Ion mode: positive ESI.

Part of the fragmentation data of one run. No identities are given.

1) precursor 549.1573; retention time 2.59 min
(549.159, 100)
(547.154, 12)
(539.126, 7)
(475.073, 7)
(468.114, 8)
(401.108, 7)
(399.158, 7)
(386.094, 7)
(367.981, 7)
(365.092, 17)
(341.114, 7)
(307.154, 11)
(281.321, 7)
(267.149, 24)
(209.073, 7)
(206.055, 16)
(202.985, 9)
(184.023, 7)

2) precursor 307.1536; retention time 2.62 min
(307.151, 100)
(305.143, 11)
(263.142, 8)
(242.963, 7)
(232.049, 9)
(231.098, 7)
(228.096, 8)
(227.027, 8)
(219.023, 8)
(198.107, 8)
(179.068, 8)
(135.079, 8)
(132.053, 7)
(129.081, 6)
(116.927, 6)
(110.971, 8)
(84.963, 9)
(81.034, 8)

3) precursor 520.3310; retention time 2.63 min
(520.329, 100)
(506.328, 12)
(504.316, 13)
(503.300, 59)
(458.745, 11)
(451.141, 12)
(366.929, 11)
(321.032, 16)
(283.040, 12)
(280.136, 14)
(267.156, 11)
(221.136, 11)
(219.099, 16)
(178.111, 11)
(174.070, 14)
(161.115, 11)
(133.089, 15)
(89.058, 51)

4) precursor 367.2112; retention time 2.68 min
(367.208, 100)
(365.249, 11)
(365.188, 10)
(365.137, 12)
(349.198, 15)
(318.100, 10)
(290.130, 9)
(273.150, 9)
(269.131, 10)
(254.062, 11)
(251.100, 11)
(244.057, 12)
(219.061, 11)
(213.037, 17)
(197.121, 10)
(133.106, 11)
(116.976, 8)
(97.065, 8)

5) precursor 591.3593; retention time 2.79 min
(591.363, 100)
(589.256, 12)
(589.134, 10)
(564.183, 10)
(539.274, 10)
(418.116, 10)
(379.154, 10)
(359.093, 12)
(354.740, 13)
(346.083, 10)
(316.158, 11)
(309.205, 10)
(221.160, 12)
(221.139, 9)
(134.090, 16)
(133.087, 40)
(98.064, 10)
(89.058, 44)

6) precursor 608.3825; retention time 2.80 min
(608.378, 94)
(591.359, 48)
(571.115, 51)
(560.014, 29)
(325.201, 34)
(293.113, 28)
(283.148, 32)
(245.048, 39)
(230.970, 32)
(219.099, 28)
(212.972, 30)
(202.058, 27)
(196.084, 28)
(193.062, 30)
(177.114, 27)
(175.132, 27)
(173.040, 28)
(133.087, 100)

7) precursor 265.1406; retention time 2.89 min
(265.143, 100)
(263.086, 3)
(249.153, 3)
(248.087, 3)
(245.070, 5)
(234.117, 4)
(232.064, 3)
(219.124, 4)
(209.121, 5)
(201.056, 3)
(193.097, 3)
(193.081, 3)
(191.095, 4)
(188.975, 3)
(188.073, 3)
(169.122, 3)
(163.108, 3)
(157.066, 3)

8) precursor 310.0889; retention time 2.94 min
(308.158, 100)
(308.108, 32)
(263.085, 52)
(249.146, 36)
(233.088, 33)
(215.100, 33)
(213.109, 40)
(207.122, 32)
(205.127, 32)
(196.084, 33)
(191.108, 35)
(187.043, 33)
(185.082, 35)
(182.055, 42)
(181.139, 31)
(168.986, 32)
(162.974, 32)
(149.060, 61)

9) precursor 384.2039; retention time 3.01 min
(384.203, 100)
(382.203, 19)
(381.706, 9)
(373.110, 16)
(249.143, 9)
(245.099, 8)
(225.027, 10)
(205.049, 13)
(202.089, 9)
(201.114, 9)
(183.146, 19)
(181.097, 13)
(166.094, 21)
(133.085, 9)
(133.032, 11)
(123.059, 11)
(112.086, 11)
(97.061, 9)

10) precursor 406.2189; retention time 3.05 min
(406.216, 100)
(404.181, 12)
(403.710, 14)
(381.193, 8)
(358.119, 9)
(341.184, 12)
(341.031, 9)
(253.075, 9)
(241.042, 11)
(234.057, 9)
(232.133, 9)
(228.032, 9)
(225.130, 9)
(224.092, 8)
(223.114, 13)
(205.036, 10)
(149.097, 19)
(133.087, 16)

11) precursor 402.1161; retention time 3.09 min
(402.115, 100)
(400.169, 11)
(381.191, 12)
(379.004, 14)
(371.099, 10)
(364.343, 9)
(357.134, 12)
(351.135, 10)
(347.121, 10)
(339.177, 10)
(275.109, 10)
(264.065, 10)
(206.856, 9)
(195.104, 15)
(190.061, 33)
(190.038, 10)
(163.071, 9)
(127.077, 12)

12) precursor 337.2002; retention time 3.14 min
(337.199, 100)
(335.178, 38)
(335.129, 9)
(307.147, 12)
(265.156, 8)
(265.118, 10)
(235.083, 11)
(208.053, 9)
(193.077, 10)
(186.094, 8)
(176.045, 9)
(172.129, 8)
(167.072, 8)
(146.046, 8)
(144.074, 10)
(139.076, 13)
(121.067, 11)
(93.030, 8)

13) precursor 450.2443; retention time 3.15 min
(450.244, 100)
(448.252, 10)
(445.494, 12)
(414.051, 10)
(397.052, 9)
(391.208, 10)
(367.203, 9)
(337.170, 11)
(328.120, 11)
(327.128, 14)
(303.087, 9)
(293.145, 9)
(268.098, 9)
(253.109, 10)
(253.033, 9)
(181.069, 10)
(177.046, 9)
(95.051, 12)

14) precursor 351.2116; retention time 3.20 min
(351.214, 100)
(349.162, 19)
(341.109, 17)
(333.207, 8)
(315.161, 5)
(311.072, 5)
(305.144, 7)
(293.138, 6)
(290.116, 5)
(225.062, 6)
(213.052, 6)
(203.088, 6)
(199.149, 5)
(186.092, 5)
(181.055, 6)
(173.092, 6)
(150.101, 5)
(124.043, 5)

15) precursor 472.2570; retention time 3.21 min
(472.255, 100)
(470.285, 10)
(469.737, 7)
(469.281, 11)
(469.246, 16)
(461.261, 7)
(460.730, 8)
(417.020, 8)
(389.087, 7)
(351.221, 8)
(251.082, 8)
(249.122, 9)
(207.043, 7)
(205.083, 7)
(195.043, 9)
(181.053, 11)
(157.090, 8)
(103.075, 7)

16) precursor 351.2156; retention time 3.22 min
(351.212, 100)
(349.197, 7)
(341.100, 4)
(332.135, 5)
(327.745, 4)
(293.127, 5)
(292.151, 8)
(283.148, 4)
(279.026, 4)
(268.067, 5)
(251.124, 4)
(235.090, 5)
(223.085, 6)
(214.110, 7)
(195.108, 4)
(178.998, 4)
(147.078, 7)
(87.042, 5)

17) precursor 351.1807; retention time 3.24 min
(351.178, 100)
(349.205, 20)
(349.167, 21)
(334.218, 18)
(333.205, 19)
(294.155, 11)
(293.138, 38)
(277.108, 16)
(264.123, 12)
(255.092, 11)
(244.121, 15)
(241.068, 11)
(235.121, 12)
(235.094, 42)
(159.045, 12)
(151.061, 15)
(121.011, 13)
(118.984, 11)

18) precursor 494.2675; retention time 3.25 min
(494.271, 100)
(492.263, 9)
(492.174, 11)
(491.796, 7)
(491.725, 8)
(491.257, 8)
(395.075, 6)
(392.200, 7)
(331.009, 5)
(283.083, 5)
(282.130, 5)
(276.156, 6)
(243.073, 7)
(223.089, 5)
(219.081, 9)
(191.066, 5)
(183.035, 7)
(179.069, 6)

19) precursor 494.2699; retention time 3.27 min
(494.268, 100)
(491.760, 14)
(491.265, 27)
(421.213, 8)
(321.979, 8)
(303.982, 9)
(275.163, 10)
(264.266, 11)
(258.181, 8)
(231.062, 7)
(229.143, 7)
(188.100, 9)
(179.068, 8)
(177.107, 10)
(166.096, 12)
(126.095, 11)
(99.080, 7)
(97.102, 8)

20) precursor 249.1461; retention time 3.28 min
(249.147, 100)
(214.057, 8)
(209.025, 9)
(192.060, 7)
(191.109, 6)
(168.022, 9)
(163.042, 4)
(144.056, 5)
(139.037, 8)
(135.084, 12)
(97.068, 9)

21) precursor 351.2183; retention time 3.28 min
(351.214, 100)
(349.202, 8)
(349.161, 15)
(342.017, 7)
(316.925, 7)
(305.115, 7)
(282.038, 10)
(267.126, 7)
(263.926, 8)
(246.055, 7)
(242.087, 7)
(231.094, 7)
(227.104, 8)
(209.071, 8)
(151.056, 9)
(139.054, 8)
(134.057, 7)
(83.042, 7)

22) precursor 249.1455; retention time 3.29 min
(249.147, 100)
(243.046, 5)
(238.070, 5)
(231.071, 5)
(225.055, 6)
(204.092, 5)
(198.966, 5)
(197.139, 5)
(175.034, 5)
(171.087, 6)
(149.076, 7)
(148.050, 6)
(142.077, 5)
(121.068, 5)
(109.050, 7)
(107.085, 5)
(98.062, 7)
(87.044, 6)

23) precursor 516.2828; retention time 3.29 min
(516.279, 100)
(514.779, 11)
(514.277, 11)
(505.788, 15)
(505.292, 13)
(505.231, 10)
(499.259, 10)
(424.282, 11)
(382.093, 10)
(377.039, 10)
(373.347, 12)
(350.172, 10)
(349.194, 10)
(278.109, 13)
(261.008, 11)
(245.027, 11)
(225.151, 11)
(111.117, 12)

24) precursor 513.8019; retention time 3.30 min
(512.255, 51)
(511.199, 49)
(441.044, 42)
(426.071, 58)
(421.052, 75)
(407.172, 43)
(392.741, 57)
(287.079, 45)
(266.133, 54)
(265.074, 51)
(210.112, 49)
(202.086, 43)
(193.085, 43)
(181.052, 45)
(167.088, 40)
(166.089, 100)
(133.091, 58)
(91.055, 43)

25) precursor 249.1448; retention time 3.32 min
(249.144, 100)
(215.069, 6)
(213.047, 6)
(205.075, 11)
(190.116, 6)
(185.104, 6)
(184.079, 10)
(179.082, 8)
(179.004, 8)
(166.991, 7)
(153.051, 6)
(150.026, 8)
(142.067, 10)
(99.043, 6)
(94.028, 6)

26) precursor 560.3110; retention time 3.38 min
(560.308, 100)
(558.349, 12)
(558.299, 11)
(557.841, 27)
(557.805, 12)
(557.309, 12)
(557.262, 10)
(550.320, 14)
(537.122, 10)
(499.219, 10)
(499.034, 11)
(460.665, 9)
(385.008, 11)
(344.040, 10)
(251.078, 9)
(242.141, 11)
(200.095, 12)
(181.050, 15)

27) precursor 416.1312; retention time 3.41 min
(416.130, 100)
(395.670, 9)
(391.177, 8)
(380.109, 11)
(329.092, 10)
(327.188, 11)
(326.104, 11)
(316.192, 9)
(301.125, 9)
(263.091, 8)
(244.095, 8)
(223.127, 9)
(213.059, 9)
(205.081, 15)
(204.091, 11)
(204.071, 9)
(153.067, 9)
(145.044, 9)

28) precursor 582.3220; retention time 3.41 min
(582.324, 100)
(580.318, 9)
(579.812, 17)
(579.306, 20)
(577.623, 8)
(571.176, 7)
(440.073, 8)
(364.181, 8)
(341.145, 9)
(340.123, 8)
(339.132, 8)
(271.086, 10)
(265.082, 7)
(259.035, 9)
(236.013, 8)
(210.107, 8)
(207.135, 10)
(184.099, 8)

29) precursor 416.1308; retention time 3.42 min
(416.131, 100)
(407.703, 7)
(401.202, 8)
(387.138, 7)
(387.090, 6)
(380.463, 8)
(271.100, 6)
(236.113, 7)
(235.069, 7)
(228.092, 6)
(215.092, 7)
(204.078, 16)
(198.126, 7)
(172.076, 9)
(169.053, 11)
(163.079, 7)
(157.101, 11)
(149.096, 9)

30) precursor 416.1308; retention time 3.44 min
(416.134, 100)
(384.978, 16)
(383.716, 9)
(381.311, 15)
(355.247, 12)
(319.027, 9)
(314.806, 12)
(292.103, 8)
(285.066, 10)
(276.125, 9)
(257.037, 9)
(248.122, 10)
(247.095, 15)
(220.017, 9)
(207.068, 11)
(169.070, 12)
(139.114, 12)
(95.085, 10)

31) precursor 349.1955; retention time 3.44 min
(349.199, 100)
(347.185, 12)
(333.197, 5)
(331.151, 5)
(315.121, 5)
(313.165, 6)
(307.116, 5)
(272.115, 5)
(266.129, 5)
(258.992, 6)
(257.056, 5)
(247.935, 5)
(226.077, 5)
(215.060, 5)
(205.149, 5)
(167.069, 8)
(164.081, 5)
(138.058, 5)

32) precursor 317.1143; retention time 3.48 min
(317.111, 100)
(301.248, 10)
(297.181, 10)
(291.043, 17)
(249.032, 12)
(242.101, 11)
(231.017, 15)
(225.094, 9)
(219.016, 20)
(204.929, 8)
(194.046, 9)
(185.045, 12)
(167.071, 8)
(161.012, 11)
(149.027, 8)
(137.097, 8)
(107.049, 44)
(106.042, 11)

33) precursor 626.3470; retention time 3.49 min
(626.351, 48)
(624.031, 27)
(623.323, 13)
(623.035, 100)
(622.043, 7)
(622.013, 8)
(590.781, 5)
(588.205, 6)
(559.016, 8)
(478.986, 5)
(417.001, 6)
(393.982, 7)
(391.970, 6)
(361.031, 5)
(309.950, 5)
(289.941, 11)
(243.945, 6)
(205.055, 5)

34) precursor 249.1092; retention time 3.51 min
(249.108, 100)
(247.071, 17)
(245.014, 9)
(234.281, 11)
(234.062, 6)
(228.044, 5)
(224.949, 7)
(218.083, 5)
(213.088, 6)
(209.118, 6)
(189.004, 7)
(186.050, 7)
(161.100, 6)
(159.001, 4)
(155.001, 6)
(147.048, 4)
(133.061, 6)
(91.023, 9)

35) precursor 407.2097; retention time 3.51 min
(407.206, 100)
(405.216, 31)
(350.102, 7)
(346.050, 7)
(341.118, 6)
(298.193, 6)
(275.164, 7)
(252.167, 6)
(251.125, 25)
(247.130, 6)
(233.119, 12)
(194.010, 7)
(167.070, 8)
(166.086, 7)
(165.128, 6)
(125.091, 6)
(123.072, 7)
(111.044, 8)

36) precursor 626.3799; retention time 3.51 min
(624.036, 35)
(623.027, 100)
(622.029, 10)
(559.010, 7)
(542.015, 6)
(495.161, 5)
(403.209, 6)
(330.966, 5)
(312.010, 7)
(287.949, 7)
(283.162, 5)
(243.151, 9)
(241.943, 4)
(229.918, 6)
(205.060, 5)
(204.980, 5)
(133.085, 8)
(89.058, 8)

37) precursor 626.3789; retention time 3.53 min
(624.031, 32)
(623.034, 100)
(622.032, 11)
(541.001, 9)
(521.994, 5)
(478.004, 6)
(476.985, 5)
(394.969, 7)
(393.967, 5)
(331.953, 5)
(296.128, 5)
(290.925, 12)
(289.945, 8)
(286.948, 5)
(267.922, 4)
(243.934, 5)
(177.112, 6)
(133.085, 6)

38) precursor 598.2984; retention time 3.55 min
(598.299, 69)
(595.343, 30)
(547.286, 9)
(510.169, 9)
(479.212, 10)
(427.167, 9)
(387.159, 9)
(360.082, 14)
(300.985, 8)
(243.018, 11)
(238.089, 12)
(235.098, 14)
(229.077, 12)
(228.967, 9)
(219.955, 8)
(185.079, 13)
(184.074, 100)
(181.088, 8)

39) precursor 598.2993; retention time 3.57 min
(598.301, 43)
(596.758, 7)
(595.341, 21)
(579.349, 7)
(528.223, 6)
(483.144, 6)
(415.850, 7)
(287.106, 6)
(285.074, 7)
(282.079, 6)
(275.992, 7)
(275.081, 8)
(191.030, 7)
(184.072, 100)
(181.048, 14)
(137.052, 7)
(125.001, 11)
(85.064, 6)

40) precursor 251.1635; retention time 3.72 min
(251.161, 100)
(247.048, 5)
(245.994, 8)
(243.129, 7)
(242.066, 10)
(239.008, 5)
(235.168, 5)
(233.151, 6)
(226.004, 10)
(223.941, 6)
(211.047, 6)
(200.101, 6)
(191.025, 7)
(185.084, 7)
(183.031, 5)
(164.999, 7)
(158.074, 10)
(151.050, 8)

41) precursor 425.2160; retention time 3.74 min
(425.214, 100)
(423.198, 24)
(414.490, 13)
(404.127, 9)
(397.019, 10)
(382.889, 8)
(351.211, 13)
(325.051, 10)
(324.102, 10)
(319.126, 11)
(293.149, 10)
(275.085, 9)
(247.161, 8)
(227.126, 9)
(188.092, 9)
(167.067, 10)
(155.065, 8)
(123.037, 9)

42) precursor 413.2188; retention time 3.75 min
(413.215, 100)
(395.261, 7)
(388.108, 9)
(367.660, 8)
(367.182, 7)
(344.050, 9)
(341.245, 7)
(312.810, 9)
(310.053, 7)
(283.110, 9)
(271.991, 7)
(220.933, 8)
(211.094, 7)
(211.036, 8)
(188.110, 8)
(177.110, 10)
(141.055, 13)
(139.078, 7)

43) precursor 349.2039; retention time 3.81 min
(347.193, 71)
(333.003, 56)
(332.238, 54)
(313.060, 63)
(295.221, 47)
(293.048, 61)
(288.148, 100)
(287.152, 69)
(281.054, 54)
(264.151, 51)
(226.072, 59)
(219.035, 46)
(177.052, 78)
(174.113, 56)
(147.043, 46)
(145.064, 54)
(143.002, 59)
(127.074, 49)

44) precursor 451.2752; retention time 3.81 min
(451.270, 100)
(449.299, 8)
(449.253, 38)
(449.216, 13)
(449.153, 8)
(436.046, 10)
(412.023, 9)
(401.075, 11)
(394.682, 9)
(375.179, 9)
(345.127, 9)
(343.155, 8)
(335.185, 9)
(333.167, 11)
(252.071, 8)
(213.115, 8)
(159.118, 8)
(120.062, 10)

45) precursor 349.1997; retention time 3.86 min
(349.198, 100)
(347.178, 10)
(336.650, 7)
(312.106, 7)
(296.158, 6)
(277.138, 5)
(270.054, 6)
(261.073, 5)
(187.028, 5)
(177.125, 5)
(172.096, 6)
(163.115, 5)
(139.111, 6)
(125.096, 5)
(101.060, 5)
(99.012, 5)
(93.073, 5)
(81.071, 5)

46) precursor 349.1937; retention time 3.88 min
(349.199, 100)
(305.154, 10)
(283.169, 6)
(274.122, 8)
(271.171, 11)
(271.085, 6)
(265.975, 6)
(243.015, 6)
(218.088, 8)
(211.156, 6)
(201.080, 6)
(169.104, 6)
(168.042, 8)
(165.092, 6)
(160.078, 5)
(145.106, 6)
(137.097, 6)
(135.080, 7)

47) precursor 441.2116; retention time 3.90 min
(441.209, 100)
(439.199, 12)
(427.139, 7)
(423.143, 10)
(402.115, 6)
(389.118, 6)
(365.143, 6)
(359.088, 6)
(357.099, 6)
(339.216, 8)
(335.109, 6)
(296.152, 10)
(291.096, 5)
(253.090, 7)
(190.117, 5)
(175.133, 12)
(165.016, 6)
(99.043, 6)

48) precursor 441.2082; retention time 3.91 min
(441.209, 100)
(405.048, 8)
(402.088, 7)
(372.156, 8)
(369.199, 8)
(363.118, 7)
(341.086, 7)
(302.153, 8)
(245.032, 8)
(211.093, 7)
(197.056, 8)
(193.022, 7)
(181.049, 8)
(169.074, 7)
(137.069, 9)
(133.103, 7)
(95.060, 10)
(81.071, 8)

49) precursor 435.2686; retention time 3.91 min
(435.273, 100)
(433.252, 23)
(433.221, 12)
(426.486, 7)
(419.202, 9)
(406.212, 7)
(402.222, 7)
(355.154, 9)
(319.151, 10)
(260.130, 7)
(245.042, 7)
(240.110, 9)
(237.115, 8)
(214.950, 7)
(164.078, 8)
(149.093, 8)
(149.059, 7)
(131.004, 7)

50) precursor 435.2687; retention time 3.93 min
(435.273, 100)
(433.257, 21)
(433.217, 9)
(402.224, 10)
(377.242, 7)
(335.183, 8)
(334.137, 6)
(322.996, 7)
(311.096, 7)
(295.086, 6)
(277.072, 7)
(271.288, 6)
(250.086, 7)
(219.092, 6)
(206.061, 11)
(185.087, 8)
(167.070, 6)
(156.081, 6)

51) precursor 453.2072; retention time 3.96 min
(453.212, 100)
(451.264, 90)
(451.228, 48)
(433.258, 15)
(433.088, 10)
(427.192, 10)
(406.170, 10)
(375.084, 10)
(263.129, 11)
(259.141, 11)
(231.053, 17)
(214.098, 10)
(211.119, 9)
(210.942, 10)
(184.092, 10)
(167.119, 16)
(159.080, 11)
(131.003, 12)

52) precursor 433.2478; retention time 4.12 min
(415.234, 54)
(415.197, 14)
(401.189, 12)
(398.212, 14)
(397.219, 21)
(354.660, 9)
(307.196, 10)
(247.136, 14)
(245.139, 100)
(228.133, 27)
(227.128, 56)
(189.108, 13)
(179.098, 11)
(137.055, 10)
(133.106, 9)
(125.096, 61)
(97.102, 22)
(84.089, 11)

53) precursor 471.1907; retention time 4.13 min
(471.189, 100)
(469.278, 14)
(469.239, 10)
(453.877, 11)
(426.489, 9)
(401.092, 10)
(386.092, 10)
(370.977, 9)
(352.916, 10)
(319.103, 31)
(301.096, 18)
(296.888, 10)
(287.122, 10)
(263.079, 14)
(261.851, 10)
(255.029, 10)
(248.980, 12)
(245.067, 34)

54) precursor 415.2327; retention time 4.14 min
(415.235, 100)
(413.206, 16)
(401.225, 8)
(397.227, 8)
(358.681, 10)
(313.127, 7)
(309.114, 8)
(307.978, 9)
(289.089, 9)
(282.062, 11)
(274.077, 7)
(261.033, 11)
(245.068, 9)
(227.134, 7)
(214.009, 8)
(125.100, 9)
(97.104, 13)
(95.091, 8)

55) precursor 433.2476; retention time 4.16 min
(433.249, 22)
(431.241, 15)
(431.182, 15)
(415.232, 100)
(397.215, 22)
(344.120, 11)
(283.164, 10)
(275.129, 11)
(263.204, 11)
(245.138, 72)
(228.131, 22)
(227.127, 71)
(189.112, 74)
(172.103, 10)
(171.103, 14)
(125.094, 29)
(121.095, 11)
(97.104, 13)

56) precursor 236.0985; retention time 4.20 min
(236.098, 100)
(231.055, 6)
(227.125, 13)
(227.060, 8)
(224.099, 9)
(222.103, 8)
(213.984, 7)
(207.052, 7)
(203.120, 8)
(199.012, 11)
(189.113, 12)
(189.043, 7)
(186.095, 8)
(171.100, 7)
(170.072, 11)
(165.022, 7)
(125.097, 14)
(97.102, 16)

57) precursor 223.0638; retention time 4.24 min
(223.064, 100)
(216.984, 33)
(215.021, 31)
(213.041, 21)
(209.924, 32)
(209.013, 51)
(200.971, 28)
(196.975, 18)
(180.981, 25)
(177.004, 32)
(165.076, 33)
(142.030, 21)
(125.096, 25)
(99.081, 26)

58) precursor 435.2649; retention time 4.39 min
(435.270, 100)
(433.259, 15)
(433.172, 6)
(419.238, 7)
(415.251, 6)
(348.754, 7)
(343.701, 6)
(334.160, 7)
(317.110, 6)
(273.134, 7)
(230.155, 6)
(215.058, 6)
(178.098, 6)
(169.104, 6)
(149.096, 6)
(148.077, 8)
(126.092, 6)
(125.091, 6)

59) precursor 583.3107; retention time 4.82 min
(583.312, 100)
(581.329, 10)
(500.230, 7)
(469.494, 7)
(436.110, 7)
(424.238, 7)
(397.232, 10)
(395.203, 8)
(377.199, 7)
(349.197, 7)
(329.338, 8)
(303.165, 7)
(266.882, 6)
(235.093, 7)
(214.901, 7)
(191.043, 7)
(187.070, 8)
(171.138, 8)

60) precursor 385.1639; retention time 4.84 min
(385.166, 100)
(383.210, 9)
(380.983, 5)
(353.083, 5)
(325.137, 7)
(324.682, 5)
(315.130, 6)
(304.097, 6)
(267.917, 6)
(247.929, 6)
(247.143, 5)
(222.094, 5)
(215.955, 5)
(204.074, 18)
(197.083, 7)
(190.066, 6)
(163.117, 4)
(97.039, 5)

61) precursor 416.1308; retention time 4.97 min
(416.132, 100)
(413.293, 8)
(399.697, 9)
(399.239, 10)
(397.270, 8)
(366.085, 9)
(340.120, 12)
(325.157, 8)
(299.038, 8)
(274.150, 8)
(268.043, 8)
(233.990, 10)
(230.096, 10)
(213.055, 8)
(190.061, 15)
(169.063, 11)
(168.971, 10)
(107.083, 8)

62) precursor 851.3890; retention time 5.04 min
(816.390, 8)
(609.034, 8)
(594.960, 10)
(594.186, 8)
(586.910, 8)
(540.000, 7)
(538.943, 8)
(487.148, 9)
(471.147, 8)
(451.268, 7)
(445.155, 9)
(443.044, 7)
(438.188, 12)
(437.190, 100)
(435.259, 14)
(420.945, 12)
(245.072, 8)
(229.142, 8)

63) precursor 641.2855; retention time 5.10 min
(641.290, 100)
(639.226, 11)
(625.394, 8)
(601.012, 8)
(517.196, 8)
(512.194, 8)
(471.202, 11)
(453.182, 16)
(415.239, 11)
(322.107, 14)
(306.176, 9)
(303.111, 12)
(301.094, 14)
(260.886, 10)
(245.073, 29)
(244.062, 8)
(227.058, 9)
(127.043, 10)

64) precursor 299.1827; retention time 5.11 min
(299.182, 100)
(281.208, 12)
(281.124, 10)
(278.058, 8)
(274.967, 7)
(269.130, 9)
(263.195, 7)
(261.045, 7)
(254.121, 8)
(250.079, 7)
(248.111, 9)
(241.104, 7)
(235.123, 8)
(204.990, 9)
(181.120, 7)
(175.058, 7)
(146.109, 10)
(121.100, 7)

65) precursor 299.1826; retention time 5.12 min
(299.182, 100)
(297.236, 10)
(289.190, 9)
(279.235, 16)
(265.141, 18)
(259.127, 9)
(258.030, 6)
(252.953, 9)
(236.120, 7)
(220.934, 6)
(206.097, 8)
(204.054, 6)
(203.101, 8)
(172.902, 8)
(171.103, 8)
(136.041, 6)
(124.082, 7)
(118.952, 6)

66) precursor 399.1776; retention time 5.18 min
(399.174, 100)
(397.112, 11)
(384.071, 8)
(377.040, 9)
(328.182, 8)
(314.975, 8)
(261.109, 11)
(243.198, 7)
(235.090, 9)
(215.113, 8)
(213.049, 18)
(204.077, 23)
(189.056, 11)
(154.930, 10)
(133.081, 8)
(116.967, 9)
(115.962, 8)
(111.076, 7)

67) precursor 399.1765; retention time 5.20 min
(399.177, 100)
(397.209, 10)
(397.177, 8)
(379.241, 11)
(379.214, 8)
(375.117, 11)
(356.998, 11)
(353.203, 8)
(353.158, 11)
(352.129, 8)
(345.141, 8)
(339.675, 8)
(325.986, 8)
(277.104, 7)
(243.021, 7)
(218.090, 12)
(203.067, 14)
(83.051, 8)

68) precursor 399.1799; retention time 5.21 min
(399.176, 100)
(397.168, 9)
(397.121, 10)
(367.210, 11)
(365.069, 12)
(365.029, 10)
(323.005, 9)
(317.666, 13)
(286.144, 11)
(235.085, 9)
(218.056, 9)
(216.053, 10)
(214.147, 11)
(213.054, 10)
(211.117, 9)
(190.059, 9)
(183.100, 17)
(98.067, 9)

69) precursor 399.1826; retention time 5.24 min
(399.179, 100)
(397.255, 10)
(397.159, 16)
(379.150, 8)
(367.998, 7)
(354.944, 6)
(344.164, 7)
(297.151, 6)
(257.106, 11)
(241.032, 6)
(224.102, 8)
(216.013, 10)
(209.043, 6)
(207.033, 6)
(199.107, 6)
(190.064, 10)
(153.125, 8)
(119.086, 7)

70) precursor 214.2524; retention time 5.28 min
(214.250, 100)
(204.253, 9)
(201.063, 7)
(195.092, 9)
(195.070, 5)
(193.006, 6)
(165.043, 6)
(155.088, 11)
(152.009, 10)

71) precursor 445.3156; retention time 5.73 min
(445.313, 100)
(443.281, 7)
(431.207, 10)
(415.689, 6)
(395.722, 9)
(368.026, 11)
(356.164, 8)
(337.909, 7)
(334.161, 8)
(276.151, 6)
(267.131, 8)
(264.079, 6)
(168.975, 9)
(156.891, 6)
(153.100, 8)
(139.085, 10)
(133.094, 7)
(133.076, 12)

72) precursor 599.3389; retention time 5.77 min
(599.341, 100)
(556.342, 7)
(555.350, 11)
(550.749, 8)
(544.176, 6)
(521.244, 6)
(497.255, 6)
(486.358, 6)
(486.052, 7)
(485.314, 16)
(479.283, 7)
(429.241, 8)
(401.133, 6)
(399.211, 14)
(301.073, 10)
(255.075, 8)
(167.106, 7)
(127.005, 6)

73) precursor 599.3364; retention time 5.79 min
(599.341, 100)
(596.237, 7)
(589.685, 7)
(579.262, 7)
(567.095, 7)
(555.356, 17)
(518.092, 8)
(503.270, 7)
(485.320, 13)
(468.303, 7)
(454.198, 8)
(415.680, 8)
(399.260, 7)
(360.106, 8)
(323.262, 7)
(293.211, 8)
(189.159, 7)
(164.116, 7)

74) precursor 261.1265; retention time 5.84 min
(237.076, 56)
(218.139, 78)
(217.195, 59)
(216.963, 66)
(196.097, 69)
(189.011, 100)
